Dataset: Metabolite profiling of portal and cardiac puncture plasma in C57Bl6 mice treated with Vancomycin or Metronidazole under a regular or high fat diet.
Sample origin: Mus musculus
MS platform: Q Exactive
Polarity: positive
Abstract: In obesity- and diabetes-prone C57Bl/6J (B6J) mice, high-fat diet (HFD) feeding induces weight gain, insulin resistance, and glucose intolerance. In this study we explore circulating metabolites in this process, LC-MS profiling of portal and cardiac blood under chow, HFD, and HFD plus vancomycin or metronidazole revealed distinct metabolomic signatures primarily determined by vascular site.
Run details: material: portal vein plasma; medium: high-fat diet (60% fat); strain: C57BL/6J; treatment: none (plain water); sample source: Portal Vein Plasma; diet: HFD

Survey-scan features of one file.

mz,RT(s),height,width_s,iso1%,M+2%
369.122,410,3.6e5,3,22,-
213.062,410,2.3e5,4,-,-
396.308,410,2.6e5,4,26,-
118.064,410,2.4e5,11,-,-
144.981,410,6.0e5,4,-,-
131.048,410,3.7e5,3,-,-
171.184,410,3.2e5,10,-,-
221.091,411,3.4e5,3,22,-
190.085,411,2.3e5,3,-,-
172.123,411,2.2e5,3,-,-
204.038,411,1.9e5,5,-,-
127.124,411,1.0e6,2,-,-
102.127,411,7.0e5,2,-,-
149.059,411,5.5e5,3,13,-
146.979,411,3.7e5,7,-,-
167.083,411,2.4e5,3,-,-
210.049,411,1.8e6,3,9,-
81.017,411,7.4e5,23,-,-
352.068,411,3.3e5,4,-,-
776.572,411,3.0e5,4,42,24
218.099,412,1.0e6,4,9,-
157.109,412,2.0e5,4,-,-
88.112,412,3.4e5,1,-,-
372.308,412,8.6e5,3,25,-
370.292,412,6.8e5,3,27,-
141.000,412,2.9e5,9,-,-
101.070,413,7.6e5,8,-,-
139.122,413,1.8e5,10,-,-
130.158,413,6.8e5,5,10,-
195.122,413,5.7e5,11,-,-
204.038,413,1.8e5,8,-,-
171.148,413,1.8e6,1,-,-
151.096,414,3.2e5,10,-,-
173.200,414,2.0e5,10,13,-
128.081,414,9.4e5,1,-,-
130.097,414,6.2e5,4,-,-
427.300,414,3.2e5,13,-,-
145.169,414,2.5e5,11,11,-
141.000,414,2.4e5,4,-,-
101.070,414,8.5e5,4,-,-
143.153,414,3.3e5,10,-,-
72.080,414,2.1e5,2,-,-
173.077,415,4.4e5,5,-,-
83.060,415,3.5e5,8,-,-
128.081,415,1.5e6,2,6,-
286.221,415,7.9e5,3,13,-
132.101,415,2.0e5,8,-,-
229.201,416,2.0e5,3,-,-
158.153,416,4.1e5,3,10,-
226.950,416,3.8e5,5,-,-
124.086,416,3.7e5,3,-,-
72.080,416,2.4e6,1,1,-
347.296,416,8.5e5,2,22,-
155.010,416,4.3e5,3,-,-
239.147,416,2.5e5,11,-,-
274.095,417,2.5e5,2,-,-
235.159,417,1.9e5,2,-,-
165.054,418,1.9e6,4,12,-
276.124,418,3.1e5,3,-,-
396.184,418,2.5e5,2,-,-
123.043,418,2.5e5,2,-,-
140.106,418,2.1e5,2,-,-
136.075,418,1.6e6,3,7,-
147.043,418,2.0e5,2,-,-
365.275,418,1.9e6,3,16,-
150.127,418,1.6e6,4,11,-
154.122,418,7.2e5,4,-,-
240.230,418,4.0e5,3,-,-
226.043,418,1.1e6,3,-,-
613.335,418,3.6e5,4,35,-
100.075,418,3.0e5,12,-,-
160.002,418,2.9e5,1,-,-
234.156,419,1.6e6,7,-,-
608.381,419,5.8e5,5,-,-
195.137,419,4.1e5,5,-,-
73.084,419,3.6e5,2,-,-
640.019,419,2.7e5,3,-,-
362.017,419,2.3e5,3,-,-
697.355,419,1.1e6,3,-,-
198.184,419,4.1e5,37,-,-
692.400,420,1.3e6,4,-,-
194.127,420,6.6e5,5,-,-
209.104,420,4.3e5,4,-,-
355.719,420,3.1e5,2,-,-
198.096,420,2.6e5,36,-,-
609.383,420,2.2e5,3,-,-
355.217,420,7.6e5,5,-,-
698.358,420,3.7e5,3,-,-
346.704,420,3.1e5,3,23,-
693.403,421,4.7e5,4,-,-
167.153,421,2.9e5,24,-,-
185.164,421,1.2e6,3,13,-
109.075,421,2.0e5,2,-,-
229.201,421,1.9e5,3,-,-
102.127,421,9.1e5,10,-,-
239.147,421,2.5e5,20,-,-
158.963,421,2.2e5,5,-,-
87.055,421,2.0e5,3,-,-
135.101,422,2.4e5,23,-,-
101.070,422,7.8e5,2,-,-
